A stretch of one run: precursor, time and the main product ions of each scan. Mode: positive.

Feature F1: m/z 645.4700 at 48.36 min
# m/z	Relative intensity
227.2003	8
233.1747	12
253.1407	97
254.1441	19
278.2837	15
283.2620	6
291.1138	10
301.1404	17
347.1763	39
385.2292	16
413.2656	82
414.2692	32
415.2730	7
441.2912	100
447.2938	8
563.3749	6
591.3964	30
621.4168	8

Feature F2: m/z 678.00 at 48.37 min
# m/z	Relative intensity
227.2004	53
228.2036	13
233.1743	17
255.2316	55
256.2352	16
264.2683	20
278.2839	100
279.2875	12
290.2838	61
291.2872	14
303.3042	15
321.3145	14
338.3412	26
340.3567	12
393.2974	41
394.3012	12
495.2657	32
551.3278	24

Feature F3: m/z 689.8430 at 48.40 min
# m/z	Relative intensity
149.0233	48
150.0267	3
157.1222	5
167.0338	5
173.1324	6
175.1328	13
184.0732	26
227.2003	100
233.1748	6
255.2315	93
278.2836	4
282.2785	4
283.2632	4
301.1413	6
309.2785	4
413.2648	12
447.2912	3
563.3757	3

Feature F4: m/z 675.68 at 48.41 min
# m/z	Relative intensity
227.2003	96
228.2037	16
233.1744	10
255.2316	100
256.2350	19
264.2683	5
278.2838	24
284.2945	4
290.2838	23
303.3041	13
304.3074	4
321.3146	14
338.3411	26
339.3446	7
340.3561	5
357.2417	7
393.2969	23
546.5246	4

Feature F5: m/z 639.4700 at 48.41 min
# m/z	Relative intensity
189.1121	65
231.1589	91
233.1747	35
250.1778	19
283.2625	100
284.2661	19
311.2929	36
313.2031	33
339.2208	19
339.2880	20
341.2364	22
389.2502	24
413.2654	30
447.2927	30
505.3351	27
563.3762	30
621.4179	27
637.3910	26

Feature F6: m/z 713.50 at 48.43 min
# m/z	Relative intensity
222.9909	3
223.0631	3
233.1746	18
241.0019	3
283.2627	4
291.2166	4
301.1406	7
307.2629	4
309.2780	4
311.2932	3
313.2029	3
335.1163	4
341.2358	3
353.1265	6
413.2660	32
414.2689	11
693.6121	3
713.4975	100

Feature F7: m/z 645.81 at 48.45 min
# m/z	Relative intensity
227.2003	11
233.1746	12
253.1407	91
254.1443	20
278.2841	16
283.2625	8
291.1142	11
301.1404	17
347.1765	39
385.2287	15
413.2659	70
414.2692	33
441.2913	100
447.2928	7
505.3340	8
563.3770	9
591.3960	28
621.4168	9

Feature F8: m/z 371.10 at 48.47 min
# m/z	Relative intensity
111.0444	69
112.0477	4
129.0547	100
130.0580	7
147.0651	16
268.2631	11
268.9773	9
285.0093	77
286.0096	21
287.0071	12
299.0615	7
313.2040	5
343.0808	4
355.0694	14
356.0699	6
357.0672	3

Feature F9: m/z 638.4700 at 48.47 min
# m/z	Relative intensity
189.1121	65
231.1590	100
232.1624	13
233.1747	35
283.2626	66
311.1893	15
311.2932	31
313.2032	24
321.2093	13
339.2202	19
339.2878	13
341.2359	15
389.2505	20
413.2658	22
447.2929	26
505.3346	24
563.3768	23
621.4180	24

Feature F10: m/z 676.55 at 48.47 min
# m/z	Relative intensity
227.2004	98
228.2038	16
233.1743	3
255.2317	100
256.2350	19
264.2682	4
278.2840	17
279.2887	3
290.2840	13
303.3039	6
321.3151	8
338.3414	12
339.3455	3
340.3567	4
393.2974	10
546.5233	4

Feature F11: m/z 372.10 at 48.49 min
# m/z	Relative intensity
111.0444	70
112.0477	6
129.0547	100
130.0581	7
147.0651	18
266.9975	3
268.2630	10
268.9774	11
285.0093	95
286.0097	27
287.0068	19
299.0613	8
313.2043	6
331.2144	3
343.0793	3
355.0694	18
356.0704	7
357.0677	5

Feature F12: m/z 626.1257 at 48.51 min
# m/z	Relative intensity
149.0234	100
150.0267	9
157.1223	17
167.0340	13
175.1330	37
227.2005	24
233.1746	17
283.2617	8
285.0094	9
299.0612	10
313.2037	10
340.3569	8
355.0695	11
393.2974	7
447.2933	10
505.3350	9
563.3759	9
621.4173	11

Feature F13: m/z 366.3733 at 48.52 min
# m/z	Relative intensity
55.0551	25
57.0707	100
67.0550	25
69.0707	91
71.0863	80
81.0705	60
83.0861	82
85.1018	33
93.0704	21
95.0861	70
97.1017	69
107.0859	25
109.1016	43
111.1172	30
121.1014	34
123.1171	25
135.1169	32
339.2188	31

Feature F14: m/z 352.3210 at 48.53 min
# m/z	Relative intensity
55.0551	20
57.0707	69
67.0550	47
69.0706	68
71.0863	59
81.0705	94
83.0861	54
85.1018	24
89.0603	21
95.0861	100
97.1017	46
109.1015	63
111.1172	17
121.1014	22
123.1171	38
135.1170	18
153.0208	20
311.1889	30

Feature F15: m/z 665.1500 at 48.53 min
# m/z	Relative intensity
149.0234	30
157.1224	25
175.1330	59
227.2004	48
233.1745	26
264.2684	44
278.2841	100
279.2875	38
283.2625	18
309.2781	17
311.2939	33
359.0282	25
413.2657	15
439.2032	37
440.2067	15
495.2658	88
496.2689	39
621.4191	16

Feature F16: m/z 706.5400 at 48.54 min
# m/z	Relative intensity
227.2005	100
233.1746	36
282.2794	14
283.2608	13
292.3003	12
307.2631	13
309.2784	13
353.1269	15
413.2669	16
463.2658	15
521.3104	17
536.5389	14
537.4876	12
579.3531	18
586.5176	15
637.3912	19
679.4598	12
695.4363	18

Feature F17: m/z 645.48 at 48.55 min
# m/z	Relative intensity
227.2004	9
233.1745	21
253.1408	100
254.1444	19
278.2841	18
291.1145	8
301.1408	17
347.1766	33
385.2294	13
413.2658	81
414.2693	30
441.2913	75
447.2916	9
505.3352	10
563.3760	10
579.3502	7
591.3965	22
621.4181	10

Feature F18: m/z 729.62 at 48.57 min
# m/z	Relative intensity
233.1745	22
291.2163	10
307.2639	14
309.2785	8
335.1191	11
337.1703	8
339.1790	10
340.3572	100
341.3597	19
353.1265	18
393.2973	87
394.3017	15
413.2666	25
505.3323	8
537.4896	18
538.4891	23
539.4944	9
679.4622	9

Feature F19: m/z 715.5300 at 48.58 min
# m/z	Relative intensity
227.2002	7
233.1747	13
291.2163	4
307.2626	3
389.2513	4
413.2658	7
447.2930	5
505.3347	5
563.3758	5
621.4202	5
679.4602	5
713.4966	100

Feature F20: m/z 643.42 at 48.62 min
# m/z	Relative intensity
211.0939	4
233.1746	10
253.1408	100
254.1441	14
255.2311	3
278.2840	14
283.2616	6
301.1407	18
309.2784	5
313.2026	4
389.2505	3
413.2659	86
414.2692	24
447.2921	5
505.3351	5
563.3762	6
621.4175	5
641.4360	5

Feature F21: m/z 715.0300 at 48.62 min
# m/z	Relative intensity
227.2004	5
233.1744	10
413.2657	8
414.2692	4
447.2934	3
679.4583	3
713.4960	100

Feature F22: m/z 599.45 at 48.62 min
# m/z	Relative intensity
175.1329	100
233.1745	49
255.2319	17
283.2623	19
301.1412	13
309.2780	16
311.2940	13
313.2018	15
313.2730	28
327.2887	19
331.2118	12
353.1270	12
389.2502	18
413.2658	49
447.2929	25
505.3337	20
517.3635	13
563.3770	27

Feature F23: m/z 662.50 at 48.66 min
# m/z	Relative intensity
149.0234	11
157.1224	6
175.1330	15
227.2005	12
233.1745	8
264.2685	5
270.3155	8
278.2841	100
279.2875	23
290.2840	14
291.2873	5
292.2994	7
439.2033	17
495.2660	47
496.2691	13
551.3283	9
563.3771	4
621.4182	5

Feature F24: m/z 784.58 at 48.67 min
# m/z	Relative intensity
219.1743	8
301.1408	9
393.2972	100
394.3004	31
395.3038	4
413.2659	50
414.2692	16

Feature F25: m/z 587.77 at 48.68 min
# m/z	Relative intensity
175.1330	24
227.2005	5
233.1747	11
239.2369	14
255.2319	14
283.2632	8
313.2734	100
314.2768	27
353.1276	7
413.2657	24
447.2921	5
505.3330	7
521.3113	5
551.5036	59
552.5073	31
553.5108	9
563.3769	8
585.2863	11

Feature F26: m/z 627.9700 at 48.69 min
# m/z	Relative intensity
175.1330	95
223.0637	15
227.2005	100
233.1747	47
283.2623	23
285.0096	23
299.0617	25
309.2783	16
313.2034	20
313.2734	16
355.0698	37
389.2503	19
413.2661	44
447.2931	24
461.3051	16
505.3351	22
563.3771	23
621.4178	28

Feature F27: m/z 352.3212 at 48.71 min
# m/z	Relative intensity
55.0551	22
57.0707	68
67.0550	45
69.0706	72
71.0863	63
81.0705	91
83.0861	56
85.1018	25
89.0603	24
93.0704	17
95.0861	100
97.1017	52
107.0859	18
109.1015	61
111.1172	19
121.1014	24
123.1170	38
311.1888	19

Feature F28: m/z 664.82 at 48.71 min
# m/z	Relative intensity
149.0234	12
157.1223	11
175.1330	25
227.2003	20
233.1744	11
264.2682	11
278.2840	100
279.2874	31
283.2625	8
292.2994	7
309.2784	7
311.2939	15
359.0281	19
439.2031	24
440.2060	7
495.2657	55
496.2688	21
551.3282	8

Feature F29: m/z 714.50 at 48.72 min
# m/z	Relative intensity
227.2003	6
233.1743	15
260.2370	2
283.2625	3
291.2156	3
301.1402	3
307.2623	3
309.2782	4
325.2712	3
353.1268	4
413.2649	14
414.2695	6
505.3318	3
563.3743	3
579.3505	3
621.4190	5
679.4561	5
714.4991	100

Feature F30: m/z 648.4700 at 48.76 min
# m/z	Relative intensity
189.1639	4
227.2004	7
233.1743	7
264.2681	8
278.2840	6
291.1146	8
312.3259	12
340.3568	7
347.1765	23
348.1802	5
385.2294	9
403.2404	4
441.2915	48
442.2951	17
509.4556	10
591.3965	12
592.3997	7
648.4619	100

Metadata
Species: Theonella swinhoei
MS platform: Q Exactive
Preparation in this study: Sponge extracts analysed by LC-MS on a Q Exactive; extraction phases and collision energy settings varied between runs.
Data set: Theonella swinhoei (white chemotype)
Accession: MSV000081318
